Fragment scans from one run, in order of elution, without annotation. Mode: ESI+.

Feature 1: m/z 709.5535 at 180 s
| m/z | rel. int. |
|---|---|
| 353.2674 | 26 |
| 379.2824 | 100 |

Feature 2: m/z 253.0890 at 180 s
| m/z | rel. int. |
|---|---|
| 59.0633 | 40 |
| 116.9688 | 68 |
| 134.9790 | 6 |
| 195.0369 | 100 |
| 253.0890 | 7 |

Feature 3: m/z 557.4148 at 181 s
| m/z | rel. int. |
|---|---|
| 59.0625 | 14 |
| 159.0776 | 15 |
| 201.0440 | 6 |
| 225.0652 | 8 |
| 266.9981 | 4 |
| 267.9989 | 8 |
| 268.9908 | 4 |
| 269.9931 | 3 |
| 356.0774 | 4 |
| 357.0641 | 4 |
| 358.0693 | 15 |
| 371.0961 | 5 |
| 372.0982 | 13 |
| 373.0990 | 11 |
| 374.1043 | 12 |
| 483.2085 | 7 |
| 484.1973 | 10 |
| 499.3832 | 5 |
| 540.2574 | 100 |
| 557.4208 | 88 |

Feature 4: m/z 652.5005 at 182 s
| m/z | rel. int. |
|---|---|
| 309.2786 | 67 |
| 449.2444 | 3 |
| 488.3160 | 2 |
| 530.2339 | 2 |
| 592.3047 | 6 |
| 635.4731 | 20 |
| 652.4986 | 100 |

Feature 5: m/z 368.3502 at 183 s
| m/z | rel. int. |
|---|---|
| 69.0706 | 3 |
| 100.1136 | 6 |
| 149.0233 | 7 |
| 195.0444 | 4 |
| 308.2180 | 4 |
| 309.2760 | 81 |
| 333.2023 | 5 |
| 351.1835 | 5 |
| 351.2372 | 5 |
| 368.3515 | 100 |

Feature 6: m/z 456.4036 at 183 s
| m/z | rel. int. |
|---|---|
| 83.0875 | 12 |
| 100.1122 | 93 |
| 232.9833 | 13 |
| 292.0264 | 12 |
| 321.2103 | 45 |
| 321.2357 | 8 |
| 322.2109 | 100 |
| 327.0836 | 30 |
| 340.2182 | 13 |
| 341.3088 | 8 |
| 358.9532 | 21 |
| 383.1438 | 23 |
| 383.1713 | 11 |
| 396.2506 | 25 |
| 396.2591 | 11 |
| 398.3249 | 6 |
| 421.2523 | 9 |
| 421.2729 | 14 |
| 439.2005 | 13 |
| 439.2290 | 6 |
| 439.2941 | 30 |

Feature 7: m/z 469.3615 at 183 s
| m/z | rel. int. |
|---|---|
| 62.0628 | 9 |
| 63.0737 | 4 |
| 75.0440 | 7 |
| 89.0610 | 8 |
| 98.9829 | 5 |
| 114.9053 | 5 |
| 133.0829 | 4 |
| 173.0314 | 6 |
| 283.1781 | 4 |
| 284.1717 | 4 |
| 295.3202 | 23 |
| 295.3319 | 4 |
| 296.3247 | 7 |
| 313.3234 | 4 |
| 328.3218 | 6 |
| 328.3330 | 20 |
| 408.2912 | 14 |
| 426.3016 | 100 |
| 451.3270 | 53 |
| 451.3458 | 30 |
| 452.3391 | 9 |
| 460.8430 | 25 |

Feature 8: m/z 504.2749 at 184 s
| m/z | rel. int. |
|---|---|
| 118.9197 | 6 |
| 161.9642 | 12 |
| 176.9613 | 6 |
| 195.0355 | 6 |
| 313.2679 | 6 |
| 357.2943 | 2 |
| 443.2234 | 64 |
| 461.2442 | 5 |
| 469.3481 | 5 |
| 486.3449 | 7 |
| 504.2789 | 100 |

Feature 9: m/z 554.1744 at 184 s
| m/z | rel. int. |
|---|---|
| 207.0339 | 12 |
| 223.0632 | 30 |
| 266.9983 | 21 |
| 281.0521 | 25 |
| 297.0783 | 7 |
| 355.0683 | 74 |
| 371.1003 | 100 |
| 420.1842 | 4 |
| 445.1143 | 3 |
| 519.1318 | 4 |
| 537.1466 | 6 |
| 554.1786 | 17 |

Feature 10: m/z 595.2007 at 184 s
| m/z | rel. int. |
|---|---|
| 59.0632 | 38 |
| 97.0797 | 3 |
| 239.0018 | 2 |
| 255.1621 | 3 |
| 319.2052 | 4 |
| 401.1960 | 35 |
| 414.9474 | 13 |
| 437.2598 | 5 |
| 441.1610 | 10 |
| 449.2359 | 10 |
| 458.0081 | 2 |
| 472.9691 | 3 |
| 488.0832 | 2 |
| 489.1720 | 2 |
| 493.2305 | 6 |
| 510.2760 | 5 |
| 510.2988 | 27 |
| 515.4072 | 2 |
| 535.2083 | 5 |
| 535.2651 | 13 |
| 595.2029 | 100 |

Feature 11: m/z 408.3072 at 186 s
| m/z | rel. int. |
|---|---|
| 81.0196 | 13 |
| 94.0272 | 5 |
| 136.0736 | 3 |
| 149.0247 | 4 |
| 150.0889 | 6 |
| 164.1050 | 6 |
| 178.1206 | 8 |
| 192.1342 | 6 |
| 195.1238 | 4 |
| 206.1511 | 9 |
| 220.1666 | 5 |
| 221.1752 | 69 |
| 222.1827 | 5 |
| 236.1623 | 4 |
| 248.1620 | 6 |
| 249.1696 | 3 |
| 250.1774 | 100 |
| 266.1730 | 38 |
| 362.3032 | 19 |
| 391.3441 | 3 |
| 406.2927 | 20 |
| 408.3089 | 69 |

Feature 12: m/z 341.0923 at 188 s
| m/z | rel. int. |
|---|---|
| 59.0610 | 14 |
| 59.0656 | 2 |
| 159.0023 | 4 |
| 165.0674 | 2 |
| 229.0498 | 6 |
| 259.0619 | 4 |
| 265.0665 | 14 |
| 341.0946 | 100 |

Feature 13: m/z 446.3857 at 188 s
| m/z | rel. int. |
|---|---|
| 59.0622 | 36 |
| 60.0655 | 17 |
| 100.1125 | 2 |
| 244.1942 | 3 |
| 271.1871 | 1 |
| 336.1923 | 3 |
| 405.3170 | 5 |
| 411.3094 | 3 |
| 429.3110 | 8 |
| 429.3295 | 2 |
| 446.3909 | 100 |

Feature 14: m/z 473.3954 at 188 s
| m/z | rel. int. |
|---|---|
| 59.0621 | 3 |
| 88.0770 | 60 |
| 116.9673 | 2 |
| 195.0360 | 15 |
| 228.1951 | 6 |
| 228.2063 | 3 |
| 237.0909 | 4 |
| 244.1880 | 3 |
| 279.0910 | 17 |
| 286.2644 | 3 |
| 293.0148 | 2 |
| 473.3948 | 100 |

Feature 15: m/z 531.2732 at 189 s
| m/z | rel. int. |
|---|---|
| 111.0481 | 2 |
| 117.0695 | 2 |
| 119.0860 | 49 |
| 133.0638 | 11 |
| 135.0779 | 2 |
| 220.1283 | 2 |
| 235.1493 | 2 |
| 243.0971 | 2 |
| 261.1120 | 2 |
| 263.1271 | 11 |
| 279.1178 | 2 |
| 307.1124 | 4 |
| 397.2001 | 8 |
| 411.1752 | 6 |
| 531.2705 | 100 |

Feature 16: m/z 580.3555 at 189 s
| m/z | rel. int. |
|---|---|
| 116.9677 | 10 |
| 195.0364 | 100 |
| 395.3546 | 3 |
| 580.3583 | 22 |

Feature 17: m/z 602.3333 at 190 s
| m/z | rel. int. |
|---|---|
| 100.1096 | 4 |
| 104.1081 | 5 |
| 184.0713 | 17 |
| 217.0182 | 55 |
| 220.1672 | 5 |
| 221.1743 | 43 |
| 236.1694 | 7 |
| 250.1766 | 57 |
| 266.1706 | 25 |
| 362.3017 | 30 |
| 406.3017 | 17 |
| 408.3053 | 100 |
| 477.0187 | 4 |
| 480.2236 | 4 |
| 481.2169 | 4 |
| 482.2196 | 10 |

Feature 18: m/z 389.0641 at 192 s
| m/z | rel. int. |
|---|---|
| 116.9683 | 31 |
| 134.9777 | 4 |
| 195.0361 | 100 |
| 329.2444 | 5 |
| 371.0543 | 18 |
| 389.0609 | 6 |

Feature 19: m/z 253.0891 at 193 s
| m/z | rel. int. |
|---|---|
| 59.0627 | 43 |
| 116.9680 | 72 |
| 134.9782 | 6 |
| 195.0359 | 100 |
| 253.0874 | 9 |

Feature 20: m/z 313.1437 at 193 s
| m/z | rel. int. |
|---|---|
| 57.0705 | 3 |
| 91.0555 | 100 |
| 119.0891 | 3 |
| 149.0225 | 79 |
| 149.0426 | 4 |
| 205.0859 | 20 |
| 239.0659 | 7 |
| 296.2159 | 18 |
| 296.2329 | 13 |
| 313.1391 | 12 |

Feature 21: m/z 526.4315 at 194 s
| m/z | rel. int. |
|---|---|
| 89.0602 | 4 |
| 133.0838 | 6 |
| 177.1067 | 7 |
| 184.0753 | 2 |
| 195.0412 | 10 |
| 217.0171 | 5 |
| 239.1419 | 2 |
| 327.1971 | 36 |
| 341.2858 | 6 |
| 341.3141 | 10 |
| 354.3085 | 7 |
| 385.2709 | 3 |
| 405.2287 | 12 |
| 406.2352 | 57 |
| 466.2385 | 8 |
| 491.3751 | 2 |
| 508.4093 | 7 |
| 509.1829 | 9 |
| 509.3986 | 16 |
| 526.4293 | 100 |

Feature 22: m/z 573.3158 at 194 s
| m/z | rel. int. |
|---|---|
| 59.0632 | 6 |
| 116.9675 | 6 |
| 119.0850 | 7 |
| 134.9780 | 3 |
| 161.1316 | 21 |
| 195.0345 | 45 |
| 217.0182 | 69 |
| 263.1288 | 4 |
| 379.2596 | 2 |
| 379.2761 | 9 |
| 379.2960 | 5 |
| 397.1931 | 11 |
| 515.3127 | 5 |
| 532.2277 | 39 |
| 538.3845 | 7 |
| 538.4060 | 10 |
| 539.3360 | 4 |
| 556.3123 | 8 |
| 573.3163 | 100 |

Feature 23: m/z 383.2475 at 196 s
| m/z | rel. int. |
|---|---|
| 323.2252 | 100 |
| 341.2326 | 13 |
| 383.2508 | 15 |

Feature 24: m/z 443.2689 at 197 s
| m/z | rel. int. |
|---|---|
| 309.2108 | 26 |
| 323.2244 | 100 |
| 324.2356 | 4 |
| 341.2359 | 9 |
| 383.2460 | 21 |
| 443.2662 | 28 |

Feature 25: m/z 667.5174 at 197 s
| m/z | rel. int. |
|---|---|
| 195.0381 | 2 |
| 309.2096 | 24 |
| 323.2240 | 54 |
| 327.2148 | 2 |
| 341.2330 | 8 |
| 383.2498 | 11 |
| 607.4961 | 46 |
| 625.5035 | 2 |
| 667.5093 | 100 |

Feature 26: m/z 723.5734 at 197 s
| m/z | rel. int. |
|---|---|
| 195.0359 | 4 |
| 338.1997 | 7 |
| 366.1045 | 4 |
| 367.2803 | 53 |
| 379.2807 | 100 |
| 535.3916 | 5 |
| 622.4623 | 5 |
| 663.4424 | 18 |

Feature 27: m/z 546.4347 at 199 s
| m/z | rel. int. |
|---|---|
| 171.1004 | 12 |
| 201.0505 | 13 |
| 227.1278 | 52 |
| 245.1387 | 44 |
| 341.3075 | 70 |
| 415.3083 | 3 |
| 416.3387 | 3 |
| 487.2388 | 3 |
| 487.2684 | 6 |
| 511.3963 | 100 |
| 529.4120 | 14 |
| 529.4459 | 4 |
| 546.4272 | 39 |

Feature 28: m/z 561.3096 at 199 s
| m/z | rel. int. |
|---|---|
| 217.0173 | 100 |
| 367.2803 | 11 |
| 561.3110 | 29 |

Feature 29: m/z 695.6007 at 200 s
| m/z | rel. int. |
|---|---|
| 217.0169 | 15 |
| 310.3091 | 4 |
| 350.3026 | 15 |
| 351.3082 | 100 |
| 367.2796 | 5 |
| 411.0374 | 22 |
| 553.2864 | 5 |
| 580.5334 | 15 |
| 635.4885 | 5 |
| 678.4341 | 3 |
| 695.6002 | 32 |

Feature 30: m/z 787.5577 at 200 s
| m/z | rel. int. |
|---|---|
| 184.0712 | 8 |
| 195.0344 | 5 |
| 309.2059 | 19 |
| 309.2205 | 3 |
| 327.2251 | 5 |
| 331.9759 | 3 |
| 341.2260 | 5 |
| 351.3000 | 4 |
| 383.2334 | 8 |
| 383.2503 | 16 |
| 401.1863 | 6 |
| 443.2679 | 92 |
| 503.1864 | 10 |
| 503.3070 | 10 |
| 593.4026 | 5 |
| 607.4856 | 3 |
| 635.4742 | 14 |
| 667.4997 | 15 |
| 667.5236 | 23 |
| 683.3486 | 4 |
| 705.4747 | 6 |
| 727.4449 | 11 |
| 727.5385 | 65 |
| 770.5851 | 3 |
| 787.5652 | 100 |

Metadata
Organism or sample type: Mus musculus
Run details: strain: BTBR; genotype: wild type; time: 36 weeks of age; method: QTOF positive mode; treatment: high-fat diet (54% kcal lard); material: sciatic nerve
Dataset: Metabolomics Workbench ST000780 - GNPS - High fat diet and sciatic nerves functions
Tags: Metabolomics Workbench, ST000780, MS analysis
